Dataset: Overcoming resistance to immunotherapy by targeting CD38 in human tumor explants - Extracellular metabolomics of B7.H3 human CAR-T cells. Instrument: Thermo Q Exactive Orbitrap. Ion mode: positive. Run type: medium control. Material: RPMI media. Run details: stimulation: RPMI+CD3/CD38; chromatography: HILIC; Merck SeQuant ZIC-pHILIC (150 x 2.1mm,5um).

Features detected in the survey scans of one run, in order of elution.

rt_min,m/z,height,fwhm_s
0.06,113.964,9.4e5,5
0.26,154.990,4.8e5,6
0.62,137.082,6.7e5,5
0.64,73.076,1.5e6,5
0.64,98.071,1.3e6,5
0.64,101.071,6.3e5,6
0.64,89.071,3.1e5,5
0.64,102.066,2.9e5,5
0.64,103.087,2.7e5,5
0.74,73.076,7.8e5,5
1.06,98.071,8.9e5,6
1.06,101.071,4.8e5,6
1.08,73.076,1.3e6,6
1.08,103.087,3.8e5,5
1.24,130.159,3.1e6,20
1.24,211.181,4.7e5,66
1.26,137.082,8.8e5,6
1.26,151.098,6.0e5,6
1.26,181.109,3.4e5,8
1.26,126.103,3.2e5,6
1.26,193.109,3.1e5,6
1.32,172.133,2.6e6,8
1.46,130.159,2.8e6,33
1.46,172.133,2.6e6,30
1.46,154.990,4.9e5,30
1.48,73.076,2.0e6,6
1.48,98.071,1.6e6,7
1.48,101.071,7.7e5,6
1.48,97.076,5.6e5,6
1.48,117.066,3.7e5,8
1.48,126.103,3.4e5,10
1.48,89.071,3.1e5,7
1.48,102.066,2.8e5,6
1.48,103.087,2.8e5,6
1.58,413.267,2.7e5,16
1.60,934.642,7.7e5,11
1.60,119.085,6.2e5,5
1.60,801.553,5.1e5,10
1.62,638.337,1.8e6,9
1.62,680.480,1.7e6,13
1.62,663.455,1.7e6,12
1.62,637.305,1.0e6,10
1.62,621.311,9.4e5,9
1.62,702.213,6.4e5,10
1.62,684.203,5.1e5,13
1.62,703.215,4.7e5,10
1.62,381.298,4.7e5,12
1.62,531.275,4.5e5,13
1.62,776.232,4.4e5,12
1.62,850.251,3.1e5,16
1.64,788.616,1.1e6,15
1.64,371.352,9.3e5,14
1.64,480.316,8.2e5,13
1.64,371.101,6.7e5,14
1.64,554.177,5.8e5,12
1.64,389.113,5.4e5,22
1.64,660.578,5.0e5,14
1.64,297.082,5.0e5,15
1.64,548.302,4.8e5,15
1.64,487.350,4.6e5,13
1.64,732.554,4.3e5,15
1.64,758.222,4.1e5,15
1.64,341.305,4.0e5,14
1.64,586.541,3.8e5,14
1.64,420.332,3.4e5,15
1.64,591.497,3.3e5,13
1.64,619.527,3.2e5,14
1.64,393.334,2.9e5,12
1.64,612.188,2.8e5,13
1.64,792.590,2.6e5,12
1.64,665.533,2.6e5,10
1.66,760.585,3.1e6,15
1.66,808.585,2.3e6,14
1.66,836.615,1.1e6,15
1.66,369.352,9.9e5,16
1.66,832.587,5.9e5,13
1.66,455.335,5.4e5,14
1.66,388.379,4.9e5,14
1.66,762.592,3.9e5,14
1.66,359.315,3.7e5,14
1.66,463.131,2.9e5,12
1.68,742.637,2.4e6,10
1.68,628.183,2.1e6,14
1.68,786.601,2.0e6,15
1.68,810.601,1.8e6,15
1.68,834.602,1.7e6,14
1.68,713.609,1.6e6,10
1.68,806.570,1.2e6,14
1.68,782.569,9.8e5,13
1.68,758.569,9.8e5,13
1.68,450.379,9.4e5,14
1.68,399.251,9.0e5,13
1.68,719.561,9.0e5,12
1.68,784.585,8.8e5,14
1.68,812.616,7.8e5,16
1.68,566.303,6.9e5,14
1.68,415.342,6.2e5,12
1.68,741.640,5.7e5,10
1.68,811.668,4.9e5,18
1.68,685.204,3.4e5,13
1.69,486.347,1.7e6,14
1.69,614.572,3.9e5,17
1.69,395.277,3.9e5,16
1.69,610.184,3.6e5,14
1.69,407.279,2.8e5,14
1.71,703.575,1.9e6,15
1.71,313.274,8.7e5,16
1.71,691.529,7.7e5,13
1.71,394.353,4.1e5,17
1.71,769.504,3.9e5,9
1.71,438.379,3.7e5,16
1.71,785.652,3.4e5,12
1.71,688.608,2.9e5,10
1.71,731.606,2.8e5,12
1.71,458.315,2.6e5,8
1.73,422.348,2.0e6,15
1.73,770.501,1.8e6,10
1.73,685.577,1.7e6,9
1.73,387.311,1.6e6,15
1.73,452.285,1.5e6,13
1.73,761.588,1.4e6,16
1.73,343.154,1.4e6,15
1.73,355.284,1.2e6,15
1.73,427.303,1.2e6,17
1.73,473.265,1.0e6,16
1.73,390.321,8.7e5,17
1.73,798.533,8.5e5,13
1.73,107.086,8.2e5,15
1.73,701.559,8.1e5,15
1.73,243.183,7.2e5,14
1.73,405.321,7.0e5,14
1.73,223.064,6.8e5,17
1.73,373.295,6.7e5,14
1.73,584.243,5.4e5,13
1.73,783.573,4.9e5,15
1.73,343.132,4.4e5,12
1.73,813.684,4.3e5,18
1.73,357.147,4.1e5,14
1.73,485.269,4.0e5,18
1.73,729.591,4.0e5,16
1.73,459.237,3.7e5,13
1.73,451.289,3.5e5,13
1.73,370.355,3.1e5,15
1.75,387.193,2.3e6,14
1.75,362.290,1.9e6,13
1.75,441.208,1.6e6,15
1.75,345.264,1.4e6,13
1.75,295.118,1.1e6,13
1.75,383.219,9.4e5,13
1.75,380.280,8.3e5,13
1.75,519.186,7.1e5,15
1.75,331.284,5.8e5,15
1.75,743.278,4.9e5,13
1.75,404.301,4.3e5,14
1.75,369.263,3.8e5,13
1.75,117.070,2.9e5,14
1.75,350.327,2.9e5,16
1.75,670.383,2.9e5,8
1.75,488.301,2.8e5,12
1.77,135.081,2.7e6,15
1.77,327.008,1.5e6,13
1.77,327.232,1.3e6,14
1.77,275.113,1.2e6,10
1.77,345.242,8.0e5,14
1.77,133.065,3.9e5,15
1.77,356.279,3.5e5,13
1.77,353.079,2.8e5,14
1.79,536.213,2.3e6,15
1.79,458.235,1.9e6,15
1.79,329.005,1.4e6,12
1.79,453.168,1.3e6,14
1.79,397.201,1.3e6,15
1.79,343.227,1.1e6,13
1.79,303.232,7.5e5,12
1.79,325.216,7.2e5,14
1.79,535.217,7.1e5,14
1.79,415.183,7.0e5,14
1.79,596.364,6.5e5,7
1.79,321.242,5.6e5,13
1.79,431.161,4.9e5,10
1.79,341.232,4.5e5,13
1.79,304.175,4.3e5,12
1.79,404.220,4.0e5,13
1.79,379.211,3.2e5,10
1.79,253.216,3.1e5,10
1.79,360.224,3.0e5,10
1.79,432.207,2.8e5,9
1.79,502.280,2.7e5,15
1.81,105.034,1.6e6,15
1.81,484.191,1.5e6,10
1.81,367.246,1.2e6,14
1.81,457.239,8.0e5,18
1.81,171.138,6.6e5,10
1.81,415.189,6.0e5,13
1.81,385.235,5.5e5,13
1.81,331.002,5.3e5,12
1.81,341.211,5.1e5,12
1.81,396.202,4.9e5,8
1.81,354.264,4.8e5,13
1.81,277.216,4.7e5,12
1.81,220.170,4.5e5,12
1.81,440.212,4.5e5,13
1.81,271.227,4.5e5,12
1.81,634.375,4.4e5,14
1.81,164.079,4.1e5,16
1.81,353.267,3.8e5,17
1.81,359.164,3.3e5,8
1.83,570.356,1.4e6,16
1.83,319.227,8.6e5,13
1.83,361.237,7.5e5,13
1.83,518.276,7.2e5,14
1.83,546.356,6.5e5,14
1.83,301.216,5.9e5,14
1.83,330.264,5.4e5,9
1.83,267.196,4.6e5,8
1.83,279.232,4.5e5,13
1.83,159.065,4.5e5,13
1.83,399.214,4.3e5,7
1.83,235.165,4.1e5,9
1.83,299.222,3.7e5,10
1.83,293.196,3.6e5,5
1.83,149.055,3.2e5,6
1.83,394.260,2.9e5,13
1.83,383.095,2.8e5,10
1.83,297.134,2.6e5,13
1.85,162.076,2.5e6,10
1.85,316.212,1.5e6,10
1.85,360.181,1.4e6,15
1.85,359.221,9.4e5,13
1.85,476.278,7.5e5,14
1.85,487.281,7.5e5,15
1.85,520.340,5.4e5,7
1.85,86.096,4.7e5,16
1.85,290.171,4.4e5,8
1.85,442.211,4.3e5,13
1.85,147.040,3.9e5,8
1.85,329.269,3.7e5,12
1.85,279.180,3.6e5,6
1.85,401.230,3.6e5,7
1.85,233.175,3.6e5,7
1.85,240.121,3.2e5,8
1.85,333.206,3.0e5,9
1.85,285.206,3.0e5,8
1.85,299.258,2.8e5,15
1.85,277.180,2.7e5,10
1.87,238.180,8.8e5,8
1.87,337.236,7.5e5,10
1.87,335.221,6.8e5,12
1.87,276.196,6.6e5,10
1.87,297.242,6.3e5,13
1.87,357.205,4.8e5,10
1.87,454.294,3.7e5,12
1.87,423.275,3.6e5,8
1.87,280.137,3.6e5,10
1.87,195.138,3.1e5,9
1.87,254.175,2.8e5,14
1.87,370.259,2.6e5,8
1.89,353.230,1.5e6,7
1.89,351.180,1.4e6,9
1.89,239.128,1.4e6,7
1.89,568.340,1.2e6,21
1.89,295.227,1.2e6,13
1.89,544.340,8.9e5,18
1.89,606.345,8.0e5,16
1.89,101.060,7.7e5,7
1.89,379.249,7.6e5,9
1.89,483.251,6.6e5,12
1.89,235.154,6.6e5,6
1.89,377.231,5.4e5,8
1.89,320.170,5.0e5,9
1.89,269.211,4.8e5,6
1.89,200.165,4.7e5,7
1.89,398.290,4.3e5,7
1.89,480.345,3.8e5,8
1.89,482.325,3.7e5,7
1.89,185.117,3.7e5,7
1.89,181.122,3.3e5,7
1.89,311.258,3.0e5,9
1.89,209.154,3.0e5,10
1.89,211.169,2.8e5,10
1.89,119.069,2.6e5,13
1.91,140.082,2.5e6,6
1.91,192.138,2.3e6,8
1.91,137.082,2.2e6,8
1.91,97.076,2.0e6,5
1.91,110.071,1.9e6,3
1.91,331.248,1.7e6,8
1.91,126.066,1.6e6,3
1.91,154.098,1.5e6,5
1.91,117.066,1.4e6,5
1.91,652.412,1.4e6,14
1.91,113.071,1.3e6,3
1.91,155.093,1.1e6,8
1.91,459.251,1.1e6,13
1.91,136.087,9.9e5,8
1.91,114.066,9.7e5,3
1.91,313.237,9.6e5,8
1.91,167.093,9.4e5,6
1.91,99.055,9.4e5,7
1.91,127.087,8.6e5,5
1.91,696.438,8.6e5,11
1.91,296.131,8.1e5,7
1.91,390.072,7.7e5,7
1.91,217.107,5.9e5,6
1.91,74.096,5.6e5,13
1.91,396.274,5.3e5,10
1.91,191.164,5.1e5,7
1.91,419.256,4.0e5,10
1.91,441.240,2.6e5,12
1.92,494.325,2.5e6,18
1.92,251.185,2.4e6,7
1.92,113.060,2.1e6,7
1.92,379.070,1.8e6,17
1.92,349.122,1.3e6,6
1.92,104.107,1.2e6,14
1.92,219.123,7.4e5,6
1.92,609.389,7.2e5,9
1.92,207.159,7.1e5,5
1.92,236.149,5.2e5,5
1.92,255.159,4.9e5,5
1.92,98.984,4.0e5,15
1.94,163.133,1.1e6,9
1.94,482.294,7.7e5,8
1.96,381.168,2.3e6,7
1.96,393.159,1.9e6,11
1.96,517.331,1.8e6,15
1.96,500.305,1.1e6,8
1.96,335.037,1.0e6,5
1.98,608.386,2.3e6,15
1.98,505.212,2.1e6,10
1.98,217.064,2.0e6,10
1.98,510.170,1.9e6,8
1.98,464.283,1.6e6,13
1.98,477.310,1.4e6,11
1.98,115.036,1.2e6,11
1.98,76.909,1.1e6,9
1.98,466.201,8.3e5,6
1.98,182.025,8.2e5,13
2.00,198.053,3.1e6,10
2.00,210.149,2.5e6,13
2.00,83.775,2.1e6,10
2.00,76.797,2.0e6,8
2.00,76.908,8.8e5,8
2.00,148.076,8.5e5,13
2.00,84.026,5.6e5,7
2.00,75.026,5.3e5,11
2.00,143.064,5.2e5,10
2.02,120.081,2.4e6,7
2.02,87.026,1.8e6,7
2.02,313.098,1.5e6,8
2.02,130.065,1.0e6,9
2.02,468.309,8.6e5,15
2.02,707.160,7.2e5,10
2.02,70.065,6.0e5,13
2.04,91.735,5.7e5,7
2.04,159.092,4.5e5,9
2.06,414.300,1.5e6,10
2.06,100.021,1.1e6,11
2.06,104.071,1.0e6,13
2.06,160.065,1.0e6,3
2.06,565.362,9.9e5,6
2.08,174.058,2.4e6,9
2.08,450.322,2.2e6,10
2.08,433.314,1.3e6,3
2.08,263.121,1.1e6,10
2.08,415.304,7.6e5,7
2.10,367.175,3.0e6,9
2.10,432.311,2.7e6,10
2.10,128.053,2.2e6,10
2.10,329.093,1.9e6,21
2.10,665.208,1.7e6,6
2.10,347.082,1.2e6,8
2.10,163.075,5.3e5,6
2.10,77.281,3.9e5,6
2.12,226.180,2.2e6,7
2.12,371.228,9.6e5,7
2.12,617.246,8.2e5,3
2.12,112.076,3.5e5,50
2.12,257.128,3.4e5,12
2.13,112.087,2.6e6,10
2.13,193.144,2.3e6,8
2.13,244.191,1.4e6,7
2.13,366.148,1.4e6,7
2.13,533.326,1.2e6,8
2.13,349.183,7.3e5,7
2.13,316.248,5.5e5,8
2.13,364.133,5.0e5,6
2.15,253.143,2.6e6,7
2.15,251.175,2.4e6,8
2.15,249.134,2.0e6,7
2.15,228.196,1.4e6,146
2.15,339.155,1.2e6,7
2.15,295.227,8.3e5,7
2.15,313.237,8.0e5,6
2.15,510.319,7.6e5,7
2.15,221.138,6.8e5,6
2.15,211.144,6.5e5,6
2.15,109.101,6.4e5,95
2.15,368.095,5.9e5,8
2.15,177.102,5.8e5,8
